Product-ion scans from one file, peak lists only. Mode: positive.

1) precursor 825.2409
**MAJOR (above 33% of base peak)** 184.0743,84.9604
**MODERATE (8-33%)** 134.0609
**MINOR (below 8%)** 317.0836,102.1285,57.0709,165.0801,185.0779

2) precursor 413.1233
**MAJOR (above 33% of base peak)** 184.0743,84.9603
**MODERATE (8-33%)** 134.0609
**MINOR (below 8%)** 317.0841,185.0778

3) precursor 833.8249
**MAJOR (above 33% of base peak)** 90.9770
**MODERATE (8-33%)** 158.9652,106.9513,242.9272
**MINOR (below 8%)** 174.9393

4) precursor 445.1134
**MAJOR (above 33% of base peak)** 84.9604

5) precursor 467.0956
**MAJOR (above 33% of base peak)** 84.9603
**MINOR (below 8%)** 102.1285,86.0972

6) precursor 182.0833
**MAJOR (above 33% of base peak)** 84.9604
**MODERATE (8-33%)** 134.0603,57.0711
**MINOR (below 8%)** 102.1283,86.0971

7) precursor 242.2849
**MAJOR (above 33% of base peak)** 184.0743,84.9604
**MINOR (below 8%)** 57.0709,185.0777,102.1284

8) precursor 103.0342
**MAJOR (above 33% of base peak)** 84.9604
**MODERATE (8-33%)** 57.0707
**MINOR (below 8%)** 86.0971,89.0607

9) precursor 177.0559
**MAJOR (above 33% of base peak)** 84.9605
**MODERATE (8-33%)** 57.0708

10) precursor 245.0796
**MAJOR (above 33% of base peak)** 57.0707
**MINOR (below 8%)** 71.0862

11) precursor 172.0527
**MAJOR (above 33% of base peak)** 84.9605
**MODERATE (8-33%)** 57.0708

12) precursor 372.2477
**MAJOR (above 33% of base peak)** 84.9605
**MODERATE (8-33%)** 57.0708
